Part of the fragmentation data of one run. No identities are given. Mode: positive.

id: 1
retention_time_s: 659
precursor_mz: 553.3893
mass_to_charge: [100.0371,156.1393,165.0923,311.2999,550.4200,550.4672,550.5466,550.6200,551.3672,551.4205,551.5044,551.6329,553.3889]
int: [39,34,40,29,57,42,44,58,114,56,29,54,999]

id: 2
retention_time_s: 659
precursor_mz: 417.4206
mass_to_charge: [96.0710,135.0932,149.0245,150.0270,167.0375,234.2092,247.2569,249.2324,250.2375,260.2452,262.2432,263.2463,264.2498,277.2621,278.2657,414.2649,415.2849,415.3289,415.4008,417.4197]
int: [32,81,50,27,29,23,31,220,37,24,95,63,20,178,43,20,40,34,24,999]

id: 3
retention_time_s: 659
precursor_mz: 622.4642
mass_to_charge: [128.1433,244.1327,261.1310,282.2797,322.3398,340.3560,411.3549,451.4070,542.8832,619.0114,619.3281,619.4391,620.3212,620.4249,622.4642]
int: [56,43,58,48,57,54,58,62,58,58,53,105,41,78,999]

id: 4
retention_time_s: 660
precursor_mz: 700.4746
mass_to_charge: [121.1037,219.1012,219.1436,228.1295,246.1449,256.1364,257.1360,265.1067,269.2175,274.1449,275.1360,281.1364,284.1321,292.1537,320.1497,321.1534,325.2699,333.1951,364.2573,416.1978,417.1975,423.3237,449.3179,476.2471,528.3275,529.3268,559.4969,574.5930,588.3560,589.3590,640.4520,641.4620,645.4330,697.4574,698.5231,700.4742]
int: [51,68,48,65,49,87,35,50,49,60,58,52,82,107,141,83,57,49,34,45,55,48,63,51,151,70,35,53,103,40,148,49,65,63,61,999]

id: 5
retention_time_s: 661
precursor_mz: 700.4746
mass_to_charge: [124.0854,162.1263,165.0528,190.1620,201.1343,219.1380,228.1347,229.1235,230.1469,246.1528,247.1234,256.1311,257.1371,274.1451,292.1562,294.1660,302.1342,320.1492,321.1515,337.1020,370.3335,394.2278,398.2052,416.1974,417.2043,446.2610,528.3352,529.3323,585.4150,588.3577,640.4569,641.4572,697.6165,698.4244,698.6272,700.4764]
int: [25,25,47,24,22,38,73,44,23,79,22,155,37,85,64,23,86,242,75,39,25,25,21,51,21,34,129,54,39,101,173,50,28,26,34,999]

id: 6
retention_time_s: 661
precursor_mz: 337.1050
mass_to_charge: [108.0860,135.0326,161.0923,293.2965,304.3016,321.3208,335.1800,335.2231,335.3011,337.1044]
int: [63,57,80,49,65,65,82,43,48,999]

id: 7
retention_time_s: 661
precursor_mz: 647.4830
mass_to_charge: [115.0928,214.1674,291.2159,337.1041,401.3915,502.3362,644.4316,645.3983,645.4482,645.4882,647.4847]
int: [126,76,89,62,59,55,53,74,77,198,999]

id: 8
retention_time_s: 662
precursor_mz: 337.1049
mass_to_charge: [256.2738,293.1759,300.8690,320.2907,321.2870,335.2567,335.2946,335.3328,337.1052]
int: [52,57,67,79,56,75,69,84,999]

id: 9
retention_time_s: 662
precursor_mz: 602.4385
mass_to_charge: [122.1022,153.0916,156.0731,161.0583,163.0761,179.0731,180.0702,207.0674,216.1368,225.0765,281.1397,303.1281,321.1333,376.1725,377.1734,378.1894,379.2160,381.2403,411.2743,427.4098,428.4118,433.2545,478.3226,489.2927,490.3168,493.2849,494.2791,545.3847,546.3719,584.6106,600.4199,600.5720,602.4417]
int: [51,72,53,60,51,54,88,125,72,185,88,51,59,54,56,50,77,75,51,78,50,147,54,137,144,104,93,50,54,87,238,59,999]

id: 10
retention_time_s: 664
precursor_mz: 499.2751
mass_to_charge: [107.0488,109.0642,132.8208,134.0959,135.0436,137.0587,153.0553,154.0612,171.0635,181.0494,182.0544,183.0570,199.0605,255.1237,256.1239,367.2564,455.3021,496.3437,497.3856,499.2721]
int: [47,271,53,61,42,107,276,116,33,999,35,43,401,707,136,66,53,88,37,306]

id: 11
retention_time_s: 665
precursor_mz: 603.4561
mass_to_charge: [177.0841,181.0507,193.1225,207.0668,225.0756,281.1465,337.1055,337.1586,337.2346,407.2430,411.3752,413.2853,478.3048,488.2991,490.2975,519.3754,561.3339,584.4770,600.4204,600.5550,601.4568,601.5745,603.4582]
int: [46,57,59,54,105,57,51,33,78,52,51,49,43,35,63,59,46,38,45,33,136,34,999]

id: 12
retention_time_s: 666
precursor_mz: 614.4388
mass_to_charge: [157.1385,195.0637,221.0867,223.8663,300.0651,316.1237,317.1209,372.1781,390.1895,391.1849,392.1978,428.2498,429.2447,446.2547,446.2972,502.3143,503.3198,504.3108,515.4046,559.3776,577.4534,612.5925,614.4401]
int: [18,20,14,14,19,36,14,25,117,36,14,26,14,36,13,246,83,18,18,13,15,32,999]

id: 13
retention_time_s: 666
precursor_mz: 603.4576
mass_to_charge: [156.0725,186.0846,188.1023,199.0899,225.0784,288.2690,326.2973,385.1559,455.3404,477.3050,493.2666,517.3330,545.3804,600.4118,600.4550,600.5818,601.4466,603.4599]
int: [96,86,67,55,59,49,45,66,45,45,46,46,47,65,50,84,158,999]

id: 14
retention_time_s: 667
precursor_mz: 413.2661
mass_to_charge: [116.9767,149.1066,193.1159,234.2151,249.2263,259.2191,262.2454,277.2658,290.2763,301.1522,355.1392,413.2661]
int: [204,194,194,207,255,197,228,547,129,150,156,999]

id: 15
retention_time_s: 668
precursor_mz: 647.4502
mass_to_charge: [141.0633,143.0662,155.0688,181.0524,184.0726,215.1693,230.1158,253.0777,297.0950,337.0969,346.2749,372.0809,393.1953,405.1920,417.4136,423.1992,424.2007,425.2065,481.2534,512.3215,517.3078,535.3262,536.3286,537.3233,630.4899,645.3450,645.4866,645.6266,647.4517]
int: [36,13,22,14,16,15,18,15,17,13,13,18,20,22,14,113,21,14,15,21,23,271,87,25,26,18,23,19,999]

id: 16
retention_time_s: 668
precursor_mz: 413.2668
mass_to_charge: [121.0732,234.2060,235.2175,249.2340,262.2402,263.2520,269.2015,277.2643,302.1506,383.3792,400.3990,411.2122,413.2683]
int: [447,333,439,704,575,318,462,719,424,341,326,424,999]

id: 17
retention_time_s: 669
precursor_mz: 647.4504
mass_to_charge: [97.0739,136.0260,177.0856,178.0874,183.1093,188.7798,222.1870,306.2437,311.0570,337.1091,338.1035,405.1900,405.2334,406.1884,423.1976,424.2162,517.3159,518.3124,535.3270,536.3295,537.3238,588.4184,602.9626,627.6223,643.6490,644.5950,645.4848,647.4543]
int: [24,25,23,25,23,22,25,16,16,66,15,44,18,43,95,18,30,18,182,93,57,16,23,22,16,26,43,999]

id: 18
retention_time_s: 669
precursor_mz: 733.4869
mass_to_charge: [133.0792,146.1275,181.0483,184.0746,209.0822,235.0602,245.1106,253.0662,265.1675,271.0925,276.2743,279.1037,291.2060,325.2715,383.2055,384.1933,449.2138,450.2192,466.2786,495.3387,509.2536,561.3442,562.3537,578.4191,603.3492,621.3611,622.3558,673.4655,674.4613,675.4803,711.5666,730.3775,730.5256,731.4860,731.5414,733.4868]
int: [72,70,94,109,60,80,73,180,75,78,71,56,73,73,84,82,84,51,60,73,90,123,49,70,49,81,53,342,120,170,128,48,99,55,87,999]

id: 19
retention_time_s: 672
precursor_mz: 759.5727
mass_to_charge: [132.0975,143.0801,146.9790,163.1129,184.0761,185.0786,191.0713,200.0512,255.8720,337.1128,366.1394,383.2088,444.4199,446.2556,503.3040,509.3784,517.3275,535.3256,536.3287,615.5793,647.4485,648.4600,649.3998,755.7245,756.6107,757.5507,757.6509,759.5749]
int: [32,32,37,37,83,70,42,42,40,58,40,34,33,51,30,40,32,59,48,46,283,28,35,34,27,45,28,999]

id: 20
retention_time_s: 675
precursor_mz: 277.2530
mass_to_charge: [136.0884,137.0927,146.0193,155.0865,179.9864,187.1519,235.2267,251.1062,254.0619,262.2060,275.1129,275.2319,277.2528]
int: [77,86,87,67,83,86,90,85,116,86,76,83,999]

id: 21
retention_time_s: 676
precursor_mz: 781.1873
mass_to_charge: [126.1096,149.0431,184.0734,223.0614,225.0434,268.9765,281.0533,283.0499,287.0048,299.0669,301.0545,333.2031,337.1045,342.0103,355.0652,356.0677,357.0680,361.0219,371.0957,373.1074,374.0943,432.0849,435.3681,445.1185,469.3339,481.8107,520.1208,575.3885,768.5898,777.5739,777.6934,778.6246,779.4827,779.6230,779.6650,781.1895]
int: [107,82,654,99,87,112,75,163,97,156,70,126,221,78,297,112,136,68,90,163,93,158,85,68,80,97,99,75,121,246,97,93,141,76,102,999]

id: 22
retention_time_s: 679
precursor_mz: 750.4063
mass_to_charge: [135.0789,184.0738,318.1692,337.1016,615.4451,693.3534,694.3553,695.3499,709.2965,709.3809,710.2645,710.3829,711.3798,712.3832,713.3846,750.4011]
int: [20,47,21,39,23,43,44,25,22,999,23,379,531,183,34,28]

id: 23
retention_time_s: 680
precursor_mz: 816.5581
mass_to_charge: [184.0709,213.0927,231.1010,233.1252,259.0942,261.1079,277.1051,283.1211,305.1049,323.1150,324.1151,355.0970,362.1620,375.1664,379.1705,394.2189,475.2373,644.4019,645.4150,647.3799,648.3734,703.4621,704.4291,707.4169,753.5403,754.5425,755.5055,756.5279,759.5042,760.5098,812.6464,813.5659,813.6459,814.1833,814.5519,816.5587]
int: [151,123,170,121,150,127,133,147,170,409,105,85,164,75,65,90,96,144,132,97,97,68,100,82,75,65,71,140,184,96,76,170,173,65,186,999]

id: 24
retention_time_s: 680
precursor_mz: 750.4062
mass_to_charge: [693.3486,694.3511,695.3498,709.3813,710.3853,711.3813,712.3829,713.3870]
int: [33,25,21,999,580,577,217,23]

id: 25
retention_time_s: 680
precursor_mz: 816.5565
mass_to_charge: [146.9838,151.9667,158.0627,184.0728,215.1019,233.1240,241.0783,244.1216,259.0945,261.1155,265.1043,277.1072,283.1225,287.0955,293.1717,305.1026,306.1041,323.1122,349.1635,362.1650,363.1664,379.1776,573.3619,588.3665,644.4172,647.3846,699.4953,703.4371,737.5436,756.5428,759.5060,760.5061,813.5569,814.5618,814.6464,816.5607]
int: [83,93,91,216,84,99,136,94,167,122,109,158,107,87,103,303,89,209,102,128,90,86,75,94,147,128,89,109,83,168,221,77,231,354,87,999]

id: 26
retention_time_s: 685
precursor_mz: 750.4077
mass_to_charge: [693.3480,709.3818,710.3844,711.3805,712.3818,713.3851]
int: [40,999,407,469,149,28]

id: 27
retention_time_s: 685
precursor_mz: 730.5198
mass_to_charge: [99.0312,184.0768,189.0883,205.0861,207.1029,215.0751,233.0831,235.0950,251.0906,261.0778,269.1000,279.0859,280.0880,297.0978,353.1578,355.7187,409.2209,449.2156,450.2125,466.2924,505.2765,561.3403,562.3423,617.3972,618.3945,619.4114,621.3622,651.4725,673.4651,674.4612,675.4685,677.4265,685.5638,727.8663,728.5092,730.5217]
int: [89,114,152,138,222,117,198,172,156,114,154,618,174,484,114,96,106,119,88,107,174,262,110,219,137,91,294,91,663,239,146,103,88,123,173,999]

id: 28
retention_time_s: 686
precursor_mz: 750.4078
mass_to_charge: [693.3500,709.3836,710.3862,711.3825,712.3842,713.3870]
int: [44,999,506,541,213,39]

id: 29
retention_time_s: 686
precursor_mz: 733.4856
mass_to_charge: [175.0746,189.0904,207.1029,217.0856,233.0798,235.0962,236.0983,251.0914,252.0998,261.0780,275.1302,279.0865,280.0912,289.1372,297.0997,298.1009,353.1595,409.2258,449.2142,487.2688,505.2722,509.2318,561.3375,562.3432,563.3445,605.4847,617.3999,618.4049,621.3698,622.3647,673.4626,674.4659,675.4657,730.5236,731.5350,733.4861]
int: [23,31,45,44,51,55,20,35,20,75,20,134,47,20,43,20,57,20,33,20,24,36,76,29,39,23,27,41,63,46,168,81,41,75,98,999]

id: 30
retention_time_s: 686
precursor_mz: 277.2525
mass_to_charge: [136.0885,137.0939,140.1062,149.0985,165.1231,257.2253,275.1454,275.1725,275.2327,277.2516]
int: [76,70,60,72,53,82,71,65,85,999]

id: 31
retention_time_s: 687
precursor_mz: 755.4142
mass_to_charge: [695.3499,696.3533,709.3814,710.3845,711.3818,712.3837,713.3865,714.3844]
int: [64,26,41,395,999,510,144,29]

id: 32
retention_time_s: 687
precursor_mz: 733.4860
mass_to_charge: [187.0747,189.0939,195.1029,196.1048,205.0856,207.1045,233.0822,235.0996,237.0785,239.0920,243.0656,251.0930,261.0782,279.0886,280.0927,297.0972,298.1039,305.1743,353.1585,449.2144,450.2209,561.3419,562.3481,563.3483,617.4075,618.4080,619.4125,621.3643,622.3685,623.3733,673.4648,674.4699,675.4737,730.5259,731.5286,733.4891]
int: [39,41,59,33,63,68,101,76,28,65,38,78,52,446,55,113,40,43,37,54,31,132,55,44,42,58,29,68,43,32,337,116,47,148,119,999]

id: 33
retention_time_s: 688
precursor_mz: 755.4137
mass_to_charge: [695.3517,696.3527,710.3875,711.3834,712.3854,713.3890]
int: [49,29,280,999,490,131]

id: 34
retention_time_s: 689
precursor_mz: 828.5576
mass_to_charge: [143.0739,184.0755,288.1653,295.2865,298.1330,300.1593,306.1757,309.2776,316.1582,328.1562,329.1561,334.1651,337.1430,346.1657,356.1495,365.7143,374.1557,375.1624,446.2618,544.2851,553.3865,554.3988,560.3494,656.4141,657.4138,658.4340,716.4280,768.5424,769.5551,770.5542,771.5716,824.5840,825.5753,826.5726,826.6369,828.5584]
int: [68,53,59,91,51,130,59,92,68,146,101,102,60,101,76,65,123,77,52,60,154,60,67,128,66,132,59,223,105,126,82,52,99,75,75,999]

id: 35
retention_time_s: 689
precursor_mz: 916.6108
mass_to_charge: [270.1876,303.1204,314.1750,315.1841,316.1924,326.1811,330.1668,332.1913,333.1883,342.1734,354.1687,360.1805,361.1820,363.1326,372.1916,376.1754,378.1931,381.1581,382.1644,396.1943,400.1725,486.2715,553.3961,573.3858,739.4529,744.4775,804.5049,854.5889,855.5690,856.5916,856.6689,857.5873,912.6281,913.6401,914.5962,916.6146]
int: [68,52,136,71,58,50,65,123,54,54,122,117,91,79,95,50,179,88,49,47,145,80,114,49,54,74,63,72,88,127,52,85,151,90,489,999]

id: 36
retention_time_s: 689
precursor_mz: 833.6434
mass_to_charge: [182.1286,231.0945,231.1365,249.1077,251.1225,259.0896,260.1559,260.1784,261.1693,275.8604,277.6934,295.1181,296.1214,298.1650,305.1754,307.1853,313.1846,314.1802,334.1625,337.1262,541.3340,553.3860,601.3921,623.2316,657.4222,717.4491,718.4419,719.4613,770.5508,771.5631,773.5281,829.5708,830.3086,830.5758,831.5827,833.6498]
int: [79,65,97,167,127,125,91,80,68,80,83,180,98,94,67,67,101,68,99,86,78,76,122,84,75,84,98,98,161,99,84,106,72,580,516,999]

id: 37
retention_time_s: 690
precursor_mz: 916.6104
mass_to_charge: [138.0654,209.0785,268.1690,275.1235,303.1268,307.0961,314.1770,316.1944,321.1306,332.1909,350.2042,358.1786,360.1829,361.1721,378.1933,379.1947,396.2050,400.1760,474.2639,515.2742,553.3846,737.5457,744.4561,794.5367,796.5637,855.5849,856.5922,857.6039,858.5943,912.6419,913.6331,913.7286,914.3713,914.5959,914.8873,916.6115]
int: [72,75,80,98,57,71,57,67,197,96,76,57,111,65,97,51,126,124,54,75,91,51,122,75,55,56,164,55,56,67,93,67,56,345,50,999]

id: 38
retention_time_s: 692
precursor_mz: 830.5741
mass_to_charge: [124.0500,231.1078,243.1488,260.1670,282.1559,288.1634,295.1191,306.1734,309.2783,332.1489,334.1636,335.1655,374.1616,374.2094,375.1649,400.2411,501.3169,546.3071,554.3932,598.4074,656.4106,657.4043,658.4263,661.3897,716.4268,718.4509,719.4595,768.5394,769.5464,770.5475,771.5524,773.5201,827.7012,828.5579,828.6868,830.5710]
int: [69,96,71,70,71,113,185,118,230,88,481,106,185,73,59,61,69,108,90,67,125,74,106,68,156,104,64,153,109,129,66,64,90,829,84,999]

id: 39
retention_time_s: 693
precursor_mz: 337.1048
mass_to_charge: [224.1311,224.1999,293.1764,320.1557,335.1814,337.1052]
int: [55,51,88,41,59,999]

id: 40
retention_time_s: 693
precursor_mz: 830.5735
mass_to_charge: [159.0794,175.1195,185.0942,244.1370,270.1442,277.1065,282.1783,288.1666,295.1169,296.1376,306.1667,307.1662,309.2779,310.2814,332.1478,334.1710,334.2152,378.1929,485.3185,544.2726,547.3080,575.3494,658.4284,659.4288,661.3844,670.6426,710.5384,718.4382,768.5406,769.5406,770.5519,771.5578,827.7432,828.5582,828.6942,830.5720]
int: [56,58,57,54,101,157,56,100,315,56,135,60,97,82,93,247,68,55,65,68,75,60,124,66,60,54,95,103,71,93,327,219,55,502,69,999]

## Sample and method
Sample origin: Tunicata
Instrument: Bruker Maxis qTOF
Preparation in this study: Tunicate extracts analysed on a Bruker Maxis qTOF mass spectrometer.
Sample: method: Bruker Maxis qTOF; setting: South Africa marine collection; material: tunicate extract
Title: South African Tunicate Collection
Accession: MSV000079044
